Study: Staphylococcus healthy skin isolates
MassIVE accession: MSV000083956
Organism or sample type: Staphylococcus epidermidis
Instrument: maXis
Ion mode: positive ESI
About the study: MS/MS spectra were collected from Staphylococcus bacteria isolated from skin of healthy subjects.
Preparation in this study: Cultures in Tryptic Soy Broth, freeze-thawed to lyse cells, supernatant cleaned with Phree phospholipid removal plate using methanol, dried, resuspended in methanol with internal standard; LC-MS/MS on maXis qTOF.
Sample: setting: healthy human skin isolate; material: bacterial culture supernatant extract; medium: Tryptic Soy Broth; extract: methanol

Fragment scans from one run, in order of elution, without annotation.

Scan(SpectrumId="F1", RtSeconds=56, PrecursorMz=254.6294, ions=[(86.082, 148), (86.103, 150), (102.057, 141), (110.071, 566), (111.078, 146), (120.081, 175), (138.034, 166), (141.067, 214), (148.077, 141), (156.075, 236), (162.084, 137), (166.059, 261), (166.084, 290), (169.059, 172), (191.114, 155), (195.110, 170), (200.103, 153), (209.102, 659), (210.123, 325), (219.114, 166), (227.112, 999), (228.107, 243), (228.187, 139), (237.120, 144), (244.168, 146), (251.152, 159), (253.112, 212), (253.122, 232)])

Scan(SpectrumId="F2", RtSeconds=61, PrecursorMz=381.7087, ions=[(91.051, 67), (110.070, 67), (129.102, 208), (136.075, 999), (137.075, 73), (147.045, 86), (156.075, 149), (173.087, 52), (181.095, 277), (211.113, 58), (211.141, 45), (215.140, 413), (216.139, 159), (239.115, 132), (239.149, 211), (240.133, 257), (241.137, 47), (257.161, 102), (264.132, 53), (270.147, 87), (275.103, 53), (292.129, 486), (293.132, 72), (343.230, 104), (368.200, 46), (373.700, 46), (380.189, 437), (381.707, 568)])

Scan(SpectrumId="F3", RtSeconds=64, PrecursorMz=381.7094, ions=[(110.068, 66), (129.103, 126), (136.051, 56), (136.075, 407), (137.076, 54), (147.041, 58), (156.053, 47), (156.078, 245), (173.093, 68), (181.096, 251), (197.127, 53), (207.113, 90), (211.143, 109), (215.138, 236), (235.102, 92), (239.146, 85), (240.095, 60), (240.133, 248), (257.155, 62), (258.106, 49), (270.145, 168), (276.122, 82), (279.142, 49), (292.128, 326), (343.229, 85), (351.164, 60), (380.193, 999), (381.706, 174)])

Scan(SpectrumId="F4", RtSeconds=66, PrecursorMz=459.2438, ions=[(129.103, 69), (183.108, 45), (187.107, 55), (187.145, 43), (199.106, 25), (211.107, 67), (213.089, 34), (215.141, 40), (227.102, 24), (228.130, 63), (229.119, 97), (229.154, 120), (230.113, 409), (231.118, 46), (232.119, 32), (234.100, 32), (240.136, 35), (244.123, 188), (245.112, 999), (246.114, 117), (346.164, 64), (353.225, 26), (456.214, 33), (456.278, 38), (457.197, 26), (457.252, 26), (457.286, 54), (459.245, 254)])

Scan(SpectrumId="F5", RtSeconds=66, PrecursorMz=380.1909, ions=[(86.096, 56), (110.071, 154), (120.083, 41), (129.102, 61), (136.075, 143), (138.064, 31), (156.075, 271), (157.081, 27), (175.103, 35), (181.100, 47), (187.103, 28), (197.128, 78), (198.128, 38), (207.113, 31), (211.095, 28), (215.135, 126), (239.148, 44), (240.132, 43), (244.164, 44), (246.127, 38), (269.156, 38), (270.145, 34), (279.144, 33), (292.131, 77), (343.118, 27), (378.165, 27), (378.208, 64), (380.191, 999)])

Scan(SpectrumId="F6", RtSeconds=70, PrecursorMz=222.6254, ions=[(84.047, 163), (101.994, 116), (115.085, 440), (115.109, 113), (116.034, 113), (128.109, 109), (129.104, 154), (130.050, 999), (134.041, 85), (138.047, 106), (139.099, 88), (147.101, 111), (157.078, 83), (158.062, 125), (163.125, 92), (165.057, 135), (172.104, 92), (173.130, 568), (174.133, 161), (177.081, 111), (199.112, 90), (200.113, 92), (201.123, 490), (203.078, 93), (211.138, 100), (213.086, 111), (213.159, 99), (221.119, 126)])

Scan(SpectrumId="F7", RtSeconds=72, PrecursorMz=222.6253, ions=[(84.044, 936), (101.075, 178), (112.088, 199), (115.085, 247), (116.066, 151), (129.074, 75), (130.005, 160), (130.051, 824), (147.073, 278), (157.134, 184), (165.061, 235), (166.121, 157), (173.128, 999), (174.012, 78), (174.132, 148), (174.831, 75), (176.054, 115), (178.086, 281), (184.095, 151), (196.130, 154), (199.114, 169), (201.089, 163), (201.128, 676), (202.072, 112), (206.055, 87), (207.153, 151), (213.166, 395), (221.119, 247)])

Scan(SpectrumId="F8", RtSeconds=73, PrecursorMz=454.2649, ions=[(129.100, 42), (130.101, 25), (147.074, 34), (157.099, 22), (169.129, 30), (180.075, 53), (183.108, 40), (185.160, 33), (211.111, 88), (215.138, 575), (216.143, 96), (223.110, 20), (225.096, 30), (227.097, 28), (228.134, 92), (229.119, 147), (229.154, 131), (230.082, 20), (230.112, 26), (240.136, 146), (244.128, 401), (245.134, 44), (254.153, 22), (280.130, 28), (337.188, 54), (436.231, 37), (452.228, 38), (454.264, 999)])

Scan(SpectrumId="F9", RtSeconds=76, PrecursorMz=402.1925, ions=[(130.050, 177), (148.061, 999), (187.106, 165), (201.088, 125), (203.104, 216), (217.077, 112), (219.098, 227), (229.122, 143), (230.112, 367), (230.148, 104), (231.097, 119), (235.091, 552), (236.091, 108), (240.131, 152), (245.077, 106), (258.148, 127), (284.129, 106), (314.126, 111), (314.159, 104), (332.144, 704), (333.152, 187), (355.168, 134), (356.161, 112), (373.174, 300), (384.208, 105), (393.187, 285), (400.234, 370), (402.197, 191)])

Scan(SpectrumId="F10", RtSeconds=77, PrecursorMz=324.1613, ions=[(86.097, 124), (120.076, 38), (129.091, 43), (155.087, 48), (166.061, 125), (170.089, 51), (173.129, 82), (183.150, 308), (184.150, 55), (200.144, 122), (210.087, 60), (213.091, 115), (226.113, 41), (229.152, 592), (230.156, 60), (237.106, 40), (244.121, 47), (244.140, 67), (254.115, 55), (255.118, 85), (271.155, 78), (272.135, 999), (273.139, 213), (289.158, 63), (292.168, 63), (301.157, 324), (302.157, 43), (324.158, 114)])

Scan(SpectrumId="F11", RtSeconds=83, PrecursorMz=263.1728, ions=[(86.099, 139), (98.060, 38), (102.045, 37), (126.057, 41), (129.103, 34), (130.085, 52), (147.117, 69), (156.079, 42), (157.098, 50), (157.134, 999), (158.134, 37), (167.088, 82), (171.111, 61), (185.127, 422), (188.067, 58), (211.147, 35), (213.125, 57), (214.089, 34), (226.155, 84), (227.135, 53), (228.115, 35), (230.140, 33), (244.104, 33), (244.165, 620), (245.166, 134), (254.142, 45), (256.167, 41), (261.149, 34)])

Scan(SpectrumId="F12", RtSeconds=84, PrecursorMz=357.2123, ions=[(102.058, 106), (116.068, 313), (130.051, 110), (141.098, 149), (147.079, 150), (148.063, 155), (155.083, 427), (164.091, 126), (173.093, 175), (175.125, 146), (183.109, 298), (183.152, 201), (185.153, 114), (192.107, 110), (195.147, 144), (199.176, 232), (208.104, 124), (227.119, 112), (227.173, 296), (229.120, 219), (240.164, 169), (242.154, 124), (245.171, 109), (268.166, 367), (269.160, 120), (312.149, 255), (355.218, 163), (357.214, 999)])

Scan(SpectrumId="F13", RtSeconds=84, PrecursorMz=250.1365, ions=[(84.086, 68), (86.088, 97), (93.074, 86), (102.054, 79), (103.056, 151), (104.053, 95), (106.046, 56), (110.072, 287), (112.081, 60), (117.091, 61), (120.081, 999), (121.082, 94), (129.103, 67), (148.068, 93), (156.078, 261), (157.067, 59), (157.086, 101), (170.055, 113), (193.129, 72), (210.120, 75), (219.127, 135), (219.151, 354), (220.152, 61), (229.099, 60), (230.110, 65), (232.061, 138), (235.117, 220), (247.144, 250)])

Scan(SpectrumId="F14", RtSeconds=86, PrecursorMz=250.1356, ions=[(84.090, 103), (102.055, 106), (103.051, 184), (104.053, 113), (110.073, 141), (112.086, 69), (120.083, 999), (121.084, 106), (129.074, 75), (143.126, 68), (156.077, 652), (158.078, 111), (166.056, 93), (168.060, 80), (170.041, 71), (171.080, 83), (191.123, 76), (197.130, 160), (198.123, 64), (200.145, 125), (209.095, 64), (219.148, 352), (220.144, 66), (225.160, 65), (229.156, 80), (231.102, 75), (235.117, 370), (247.138, 83)])

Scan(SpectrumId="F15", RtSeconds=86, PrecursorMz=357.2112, ions=[(102.057, 132), (110.074, 132), (127.087, 144), (133.052, 139), (133.068, 185), (147.078, 137), (155.082, 177), (169.103, 192), (171.112, 111), (173.100, 134), (178.073, 111), (179.076, 139), (183.100, 107), (183.152, 134), (201.122, 125), (211.120, 187), (224.074, 168), (227.172, 167), (229.118, 206), (240.164, 136), (242.155, 108), (244.163, 204), (268.139, 113), (268.166, 246), (311.165, 169), (339.199, 109), (355.156, 129), (357.208, 999)])

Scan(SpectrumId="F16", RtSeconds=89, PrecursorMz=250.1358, ions=[(86.101, 78), (87.058, 62), (93.074, 70), (102.054, 153), (104.053, 245), (110.071, 127), (120.080, 999), (121.086, 131), (129.102, 134), (146.066, 68), (156.075, 287), (167.118, 47), (174.134, 53), (175.118, 54), (185.093, 55), (186.047, 52), (187.081, 55), (194.114, 48), (200.140, 58), (205.054, 82), (219.149, 357), (220.150, 160), (228.093, 49), (228.159, 63), (235.115, 101), (236.123, 85), (245.187, 57), (247.136, 120)])

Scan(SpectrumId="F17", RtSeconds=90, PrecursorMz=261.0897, ions=[(86.099, 271), (126.054, 151), (129.055, 73), (129.102, 169), (132.101, 210), (133.086, 74), (147.114, 170), (150.056, 172), (156.080, 105), (157.133, 999), (166.050, 86), (167.056, 66), (167.080, 167), (168.091, 102), (185.125, 725), (188.070, 139), (195.074, 197), (210.017, 86), (213.090, 166), (214.086, 169), (215.081, 210), (215.141, 121), (235.149, 77), (243.076, 164), (243.133, 90), (244.112, 75), (244.164, 768), (245.089, 282)])

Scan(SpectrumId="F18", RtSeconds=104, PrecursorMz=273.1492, ions=[(84.079, 414), (86.094, 698), (110.072, 693), (114.053, 559), (116.072, 730), (118.071, 370), (118.087, 655), (129.105, 392), (133.058, 505), (147.114, 553), (155.075, 462), (168.057, 349), (168.103, 354), (171.115, 424), (195.075, 446), (201.083, 344), (212.063, 370), (212.102, 354), (213.091, 607), (213.122, 440), (215.134, 510), (217.119, 462), (226.146, 370), (230.116, 999), (255.140, 365), (262.132, 483), (266.110, 500), (273.150, 763)])

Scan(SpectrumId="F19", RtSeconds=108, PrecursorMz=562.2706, ions=[(147.073, 162), (167.082, 105), (185.093, 115), (187.145, 124), (197.127, 156), (207.111, 103), (215.103, 198), (215.138, 234), (216.139, 92), (226.155, 88), (229.114, 116), (244.099, 110), (244.130, 469), (245.078, 166), (249.070, 170), (251.135, 90), (296.190, 108), (331.158, 372), (344.145, 164), (348.142, 91), (457.224, 100), (492.246, 115), (546.280, 165), (547.247, 88), (559.295, 214), (560.252, 154), (560.285, 191), (562.272, 999)])

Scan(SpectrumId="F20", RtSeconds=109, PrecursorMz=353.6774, ions=[(84.082, 95), (86.093, 118), (127.087, 358), (129.096, 120), (130.051, 102), (143.117, 75), (147.110, 150), (175.089, 999), (176.093, 183), (177.084, 81), (183.108, 92), (185.130, 96), (187.076, 120), (199.069, 88), (201.121, 98), (203.084, 466), (204.091, 90), (223.144, 95), (229.111, 87), (235.107, 300), (244.136, 135), (244.167, 137), (245.074, 155), (260.194, 492), (261.087, 211), (263.103, 92), (306.150, 112), (352.176, 116)])

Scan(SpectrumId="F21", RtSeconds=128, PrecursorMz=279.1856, ions=[(86.098, 20), (116.070, 999), (117.073, 64), (120.082, 27), (129.101, 137), (130.054, 19), (167.119, 25), (171.107, 20), (181.132, 17), (183.149, 28), (185.126, 29), (185.166, 55), (194.125, 16), (197.161, 29), (210.162, 34), (212.100, 19), (212.138, 48), (213.160, 50), (225.156, 17), (229.155, 40), (230.084, 16), (230.150, 195), (231.152, 35), (232.153, 22), (256.163, 46), (257.168, 26), (263.171, 21), (270.181, 25)])

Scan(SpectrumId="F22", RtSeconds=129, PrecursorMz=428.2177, ions=[(101.073, 259), (110.069, 266), (133.059, 163), (166.060, 164), (169.133, 514), (173.126, 173), (183.148, 586), (197.127, 910), (201.089, 165), (201.123, 220), (203.102, 637), (211.143, 312), (215.138, 999), (217.119, 807), (218.115, 273), (233.151, 224), (243.132, 313), (244.125, 464), (266.122, 356), (269.104, 459), (296.153, 285), (296.192, 400), (312.181, 178), (314.171, 589), (315.177, 186), (330.202, 293), (363.177, 202), (397.162, 311)])

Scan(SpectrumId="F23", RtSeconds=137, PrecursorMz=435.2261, ions=[(86.097, 108), (169.134, 213), (173.127, 233), (187.108, 117), (187.138, 113), (197.130, 220), (199.103, 114), (201.123, 319), (215.135, 124), (219.134, 95), (233.133, 604), (234.131, 138), (244.126, 119), (261.125, 382), (262.128, 78), (263.144, 153), (279.146, 114), (296.195, 231), (298.178, 275), (300.176, 89), (302.135, 68), (314.207, 132), (318.148, 118), (320.178, 71), (371.223, 68), (415.252, 79), (433.259, 380), (435.222, 999)])

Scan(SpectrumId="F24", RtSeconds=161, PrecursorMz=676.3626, ions=[(155.080, 59), (181.096, 98), (183.147, 90), (211.144, 137), (217.127, 280), (218.136, 55), (226.115, 122), (229.153, 190), (240.171, 89), (244.129, 109), (245.131, 87), (268.165, 144), (297.108, 72), (313.149, 47), (323.169, 57), (328.222, 144), (331.157, 48), (349.150, 50), (385.245, 179), (430.230, 152), (431.230, 54), (462.225, 60), (527.280, 269), (528.279, 67), (553.334, 173), (658.334, 66), (674.349, 999), (676.362, 759)])

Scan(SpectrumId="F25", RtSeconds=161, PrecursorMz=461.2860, ions=[(86.099, 62), (102.051, 66), (110.069, 51), (126.054, 56), (157.098, 82), (169.132, 132), (186.128, 65), (197.128, 337), (201.087, 52), (203.098, 56), (203.132, 51), (213.123, 58), (223.152, 159), (229.154, 999), (230.160, 83), (233.157, 76), (244.133, 60), (245.122, 61), (251.151, 152), (252.153, 86), (263.136, 358), (264.145, 101), (360.189, 412), (361.181, 67), (433.284, 63), (459.190, 69), (459.260, 743), (461.285, 604)])

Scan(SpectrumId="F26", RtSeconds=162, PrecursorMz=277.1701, ions=[(86.097, 999), (87.098, 89), (115.090, 32), (132.100, 193), (133.058, 29), (167.083, 207), (168.084, 29), (183.120, 52), (183.148, 325), (184.107, 261), (193.140, 31), (194.092, 33), (195.077, 198), (196.054, 37), (210.163, 29), (211.144, 229), (212.102, 704), (213.107, 65), (225.122, 29), (229.152, 459), (230.153, 39), (239.115, 39), (239.134, 50), (246.163, 34), (254.166, 192), (263.140, 57), (264.131, 93), (267.137, 43)])

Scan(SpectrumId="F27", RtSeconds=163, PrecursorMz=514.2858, ions=[(86.099, 27), (110.069, 21), (130.047, 29), (173.073, 19), (183.153, 20), (185.163, 25), (187.066, 38), (187.107, 67), (197.127, 20), (213.118, 23), (213.160, 24), (215.147, 21), (217.134, 23), (226.114, 20), (229.116, 34), (229.154, 999), (230.157, 135), (240.138, 23), (241.111, 29), (244.126, 21), (245.118, 30), (272.150, 23), (284.121, 22), (286.136, 43), (383.196, 21), (399.222, 22), (512.334, 26), (514.287, 196)])

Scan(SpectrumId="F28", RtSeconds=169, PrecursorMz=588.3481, ions=[(110.071, 157), (116.068, 71), (183.147, 352), (197.128, 77), (211.144, 284), (212.146, 58), (229.152, 242), (230.113, 59), (235.127, 60), (235.154, 150), (245.121, 65), (253.129, 102), (263.144, 379), (266.113, 196), (326.210, 189), (327.210, 69), (342.185, 84), (351.200, 286), (378.163, 102), (379.194, 204), (380.197, 67), (413.224, 63), (473.284, 112), (475.270, 77), (496.276, 228), (497.276, 73), (573.317, 92), (588.348, 999)])

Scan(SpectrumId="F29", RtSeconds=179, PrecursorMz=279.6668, ions=[(86.083, 75), (116.071, 64), (120.081, 999), (121.078, 115), (135.099, 61), (161.032, 56), (164.892, 51), (166.047, 44), (166.082, 513), (167.088, 110), (167.121, 192), (170.140, 57), (171.150, 609), (172.148, 174), (180.102, 124), (182.114, 224), (183.126, 75), (195.118, 90), (197.131, 119), (199.144, 696), (200.144, 108), (245.108, 46), (247.088, 58), (251.147, 52), (260.111, 55), (263.139, 308), (264.144, 114), (266.184, 79)])

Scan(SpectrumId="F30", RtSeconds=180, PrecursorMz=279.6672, ions=[(110.988, 86), (120.080, 999), (121.076, 91), (126.058, 67), (144.081, 53), (166.044, 63), (166.087, 521), (167.094, 140), (167.119, 143), (169.132, 314), (170.139, 82), (171.148, 576), (172.154, 72), (180.106, 96), (182.079, 62), (182.121, 93), (183.128, 61), (186.081, 82), (195.113, 290), (197.122, 129), (199.096, 63), (199.142, 253), (200.130, 56), (225.122, 83), (235.145, 96), (261.195, 77), (263.138, 223), (266.180, 138)])

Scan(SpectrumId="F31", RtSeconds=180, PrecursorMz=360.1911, ions=[(95.057, 86), (107.037, 138), (115.091, 116), (116.072, 138), (120.086, 102), (129.106, 106), (134.051, 89), (136.077, 125), (141.115, 116), (152.082, 75), (154.126, 78), (166.087, 102), (166.125, 88), (172.072, 95), (183.119, 100), (201.107, 100), (213.158, 91), (239.133, 141), (255.100, 102), (263.135, 319), (269.084, 80), (271.119, 80), (281.175, 86), (291.111, 83), (314.130, 77), (331.184, 83), (358.203, 241), (360.189, 999)])

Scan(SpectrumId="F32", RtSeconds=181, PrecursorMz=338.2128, ions=[(110.068, 126), (116.022, 69), (116.068, 999), (117.072, 83), (138.057, 66), (166.056, 59), (166.084, 60), (172.125, 74), (181.131, 53), (205.135, 53), (216.086, 95), (220.080, 55), (223.058, 57), (223.154, 93), (229.068, 89), (229.106, 96), (230.152, 62), (232.099, 80), (233.142, 69), (237.133, 296), (238.138, 59), (239.118, 93), (244.121, 69), (251.150, 84), (273.148, 63), (304.136, 59), (331.140, 55), (334.165, 55)])

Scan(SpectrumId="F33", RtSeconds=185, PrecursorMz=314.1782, ions=[(86.093, 71), (116.071, 511), (117.072, 119), (120.080, 225), (121.089, 144), (126.050, 86), (129.075, 91), (133.046, 125), (136.072, 140), (147.073, 76), (165.139, 66), (167.150, 108), (169.130, 95), (217.134, 606), (218.127, 105), (225.171, 86), (236.148, 85), (243.151, 75), (245.128, 999), (246.135, 140), (247.142, 85), (268.160, 98), (272.144, 73), (274.150, 146), (284.120, 154), (291.686, 112), (302.158, 78), (312.128, 90)])

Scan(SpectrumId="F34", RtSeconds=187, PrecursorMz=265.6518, ions=[(86.100, 419), (91.055, 76), (115.076, 76), (120.078, 262), (127.085, 554), (128.091, 118), (132.078, 66), (132.105, 100), (133.098, 68), (138.075, 106), (155.082, 999), (200.070, 82), (217.132, 209), (220.154, 106), (227.115, 53), (229.154, 243), (245.123, 290), (252.134, 97), (256.134, 55), (257.138, 180), (261.153, 61), (262.161, 70)])

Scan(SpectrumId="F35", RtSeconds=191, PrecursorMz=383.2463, ions=[(86.097, 80), (116.075, 82), (120.068, 44), (130.048, 89), (147.077, 140), (169.132, 84), (170.138, 49), (185.161, 260), (186.160, 40), (195.115, 38), (197.128, 50), (198.122, 46), (209.100, 45), (213.158, 415), (214.159, 57), (227.104, 127), (229.154, 130), (230.153, 67), (244.128, 999), (245.127, 160), (308.238, 48), (310.213, 136), (322.187, 48), (326.242, 172), (327.247, 39), (365.162, 48), (381.157, 35), (381.215, 57)])

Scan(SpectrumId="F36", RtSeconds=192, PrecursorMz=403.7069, ions=[(116.069, 152), (120.058, 36), (120.079, 123), (121.087, 57), (169.096, 100), (183.112, 37), (217.133, 116), (219.148, 157), (226.071, 47), (226.123, 29), (227.059, 33), (227.109, 50), (228.115, 31), (229.154, 96), (233.151, 30), (244.124, 72), (245.112, 999), (246.118, 103), (247.143, 122), (251.127, 50), (263.171, 29), (288.171, 45), (316.167, 34), (318.176, 95), (321.193, 29), (392.186, 37), (401.171, 31), (402.115, 31)])

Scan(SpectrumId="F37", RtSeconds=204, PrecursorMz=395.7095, ions=[(86.101, 92), (110.070, 77), (116.071, 179), (120.081, 177), (155.080, 127), (166.025, 67), (199.086, 63), (217.135, 197), (218.135, 66), (220.109, 120), (229.154, 999), (230.159, 190), (233.127, 198), (236.086, 73), (237.134, 281), (238.138, 92), (245.130, 92), (261.126, 227), (319.118, 81), (319.138, 72), (326.177, 67), (329.167, 76), (329.212, 62), (350.213, 383), (352.175, 71), (358.139, 59), (376.192, 155), (377.184, 79)])

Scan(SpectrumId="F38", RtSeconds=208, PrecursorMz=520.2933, ions=[(86.095, 42), (116.071, 61), (120.082, 87), (162.076, 48), (171.149, 221), (172.153, 39), (183.156, 39), (186.119, 48), (199.144, 145), (209.092, 52), (214.116, 39), (215.139, 165), (217.132, 125), (229.153, 118), (241.117, 67), (244.135, 109), (245.127, 146), (259.128, 999), (260.129, 130), (261.162, 47), (262.170, 36), (263.142, 35), (284.132, 36), (342.181, 62), (455.266, 125), (456.282, 57), (472.289, 63), (500.269, 36)])

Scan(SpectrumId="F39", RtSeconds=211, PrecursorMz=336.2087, ions=[(86.099, 186), (98.062, 95), (116.066, 103), (120.080, 654), (126.051, 80), (132.102, 999), (133.098, 106), (166.089, 89), (171.148, 552), (182.120, 114), (195.112, 247), (196.036, 104), (196.118, 125), (200.126, 260), (205.104, 101), (217.131, 158), (245.122, 89), (279.171, 103), (280.168, 97), (293.153, 86), (294.178, 162), (294.710, 85), (296.180, 171), (301.139, 79), (302.095, 94), (314.195, 208), (324.186, 82), (334.133, 95)])

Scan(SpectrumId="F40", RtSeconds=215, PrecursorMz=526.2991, ions=[(116.074, 177), (147.079, 103), (168.082, 96), (169.069, 90), (171.089, 203), (172.070, 116), (181.099, 105), (183.093, 144), (183.150, 144), (215.138, 752), (226.135, 90), (227.153, 317), (229.155, 534), (230.107, 88), (244.135, 115), (266.131, 106), (267.146, 108), (268.143, 144), (284.176, 177), (311.153, 102), (312.162, 408), (326.158, 84), (395.222, 459), (411.203, 87), (413.223, 118), (496.248, 105), (524.282, 337), (526.298, 999)])

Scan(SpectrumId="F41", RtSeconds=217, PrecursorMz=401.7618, ions=[(116.071, 410), (121.041, 79), (154.084, 86), (165.062, 101), (169.127, 79), (179.080, 89), (183.147, 176), (204.064, 79), (205.104, 111), (211.142, 101), (229.153, 999), (230.152, 85), (234.117, 90), (249.095, 146), (249.119, 100), (250.100, 79), (251.142, 267), (255.077, 149), (261.135, 122), (279.147, 109), (282.146, 82), (289.106, 82), (325.055, 100), (361.088, 81), (362.179, 101), (364.230, 287), (365.235, 115), (376.227, 81)])

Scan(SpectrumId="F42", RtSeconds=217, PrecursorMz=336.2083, ions=[(86.099, 187), (91.049, 241), (92.052, 384), (98.053, 310), (101.068, 226), (116.067, 280), (120.081, 999), (121.086, 241), (132.099, 295), (143.122, 404), (147.080, 354), (155.051, 256), (167.113, 236), (170.129, 246), (172.115, 320), (176.061, 192), (181.134, 256), (185.119, 369), (185.162, 280), (187.066, 246), (195.107, 354), (199.142, 202), (220.189, 295), (245.110, 241), (245.175, 256), (263.150, 320), (273.126, 236), (274.050, 202)])

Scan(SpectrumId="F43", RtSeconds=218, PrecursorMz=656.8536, ions=[(104.055, 209), (171.147, 214), (183.147, 267), (195.115, 157), (199.145, 214), (207.079, 464), (209.090, 182), (212.100, 165), (215.145, 145), (227.117, 143), (229.152, 601), (230.112, 999), (230.157, 190), (231.111, 183), (243.132, 159), (244.131, 936), (245.118, 785), (337.210, 252), (342.182, 206), (344.188, 354), (358.220, 144), (383.224, 195), (415.210, 165), (455.272, 220), (532.252, 235), (583.310, 175), (654.285, 159), (654.418, 140)])

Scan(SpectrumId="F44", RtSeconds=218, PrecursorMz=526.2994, ions=[(86.097, 386), (116.067, 359), (120.083, 273), (183.153, 226), (195.080, 179), (211.139, 175), (215.137, 331), (217.128, 181), (229.150, 999), (230.157, 512), (235.144, 169), (236.145, 243), (237.131, 322), (244.124, 425), (245.123, 224), (251.150, 252), (258.139, 175), (264.137, 506), (301.165, 177), (312.187, 192), (321.180, 207), (327.212, 173), (331.157, 171), (381.177, 192), (383.232, 297), (508.221, 166), (524.255, 239), (526.295, 476)])

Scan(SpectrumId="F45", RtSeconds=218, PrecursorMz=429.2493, ions=[(86.099, 195), (87.099, 103), (116.073, 113), (158.079, 193), (171.089, 234), (183.147, 135), (185.166, 139), (195.113, 119), (215.135, 221), (216.146, 215), (227.162, 203), (229.155, 582), (230.161, 107), (244.103, 122), (244.132, 122), (271.127, 106), (296.105, 113), (298.129, 121), (298.174, 597), (299.171, 170), (308.185, 106), (312.179, 119), (316.166, 110), (316.182, 119), (324.098, 123), (360.197, 107), (383.229, 105), (429.247, 999)])

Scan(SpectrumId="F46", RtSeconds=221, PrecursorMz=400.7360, ions=[(104.051, 98), (110.072, 80), (116.071, 999), (155.079, 139), (170.066, 99), (189.084, 81), (190.026, 110), (197.130, 108), (205.044, 84), (211.134, 108), (213.065, 83), (215.109, 86), (229.153, 339), (230.154, 86), (236.119, 86), (237.172, 87), (244.087, 83), (245.114, 81), (251.151, 81), (255.108, 108), (284.136, 115), (288.086, 87), (288.190, 105), (305.054, 84), (313.195, 104), (334.190, 148), (362.185, 225), (399.192, 110)])

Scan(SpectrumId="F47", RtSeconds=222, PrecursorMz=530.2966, ions=[(116.070, 93), (120.072, 82), (155.081, 139), (185.166, 55), (195.111, 80), (205.101, 51), (209.094, 49), (211.143, 61), (213.153, 63), (215.138, 382), (216.140, 66), (226.119, 118), (229.153, 999), (230.140, 57), (230.158, 88), (239.179, 53), (244.128, 93), (245.125, 106), (246.120, 56), (263.139, 56), (284.146, 55), (302.138, 67), (328.150, 63), (330.160, 63), (337.214, 66), (409.247, 83), (528.312, 65), (530.299, 463)])

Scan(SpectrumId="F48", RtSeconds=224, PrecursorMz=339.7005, ions=[(105.024, 25), (105.035, 25), (116.071, 999), (117.074, 77), (128.986, 25), (158.099, 29), (185.104, 153), (189.079, 25), (192.093, 48), (195.078, 32), (206.071, 26), (211.113, 29), (212.118, 660), (213.120, 89), (214.112, 26), (223.084, 66), (241.088, 29), (245.130, 28), (263.129, 25), (277.081, 28), (280.179, 61), (281.188, 34), (296.113, 37), (312.084, 30), (325.140, 28), (325.204, 232), (326.202, 35), (336.187, 27)])

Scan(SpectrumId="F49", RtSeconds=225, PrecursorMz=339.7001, ions=[(94.063, 45), (105.034, 117), (116.039, 57), (116.071, 999), (117.072, 57), (185.095, 138), (193.073, 57), (193.128, 91), (195.091, 87), (197.105, 74), (212.115, 531), (215.051, 53), (219.045, 43), (219.067, 40), (221.100, 53), (223.082, 183), (227.107, 79), (230.063, 41), (236.109, 48), (308.173, 51), (309.189, 68), (312.087, 51), (321.213, 43), (324.227, 82), (325.194, 226), (326.140, 60), (326.199, 59), (327.197, 53)])

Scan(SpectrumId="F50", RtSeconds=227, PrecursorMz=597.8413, ions=[(116.072, 327), (183.150, 183), (185.164, 118), (199.108, 173), (211.142, 140), (215.139, 147), (217.134, 164), (227.103, 133), (229.116, 183), (229.150, 478), (230.115, 99), (233.140, 184), (244.131, 372), (245.126, 186), (261.141, 97), (263.136, 147), (269.187, 156), (326.208, 318), (342.173, 232), (344.182, 999), (345.185, 230), (360.189, 321), (441.241, 105), (455.265, 101), (473.278, 176), (474.285, 114), (555.326, 128), (583.325, 363)])

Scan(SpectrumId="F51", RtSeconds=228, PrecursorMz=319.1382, ions=[(146.001, 15), (146.019, 12), (158.085, 17), (163.062, 65), (164.041, 26), (174.089, 12), (177.090, 12), (177.898, 12), (190.092, 12), (203.127, 15), (205.049, 12), (206.053, 22), (214.100, 14), (220.116, 15), (231.123, 333), (232.120, 29), (233.134, 50), (234.162, 10), (242.847, 12), (247.088, 11), (259.123, 17), (273.137, 19), (275.132, 21), (277.085, 22), (277.128, 471), (278.132, 54), (289.130, 11), (319.140, 999)])
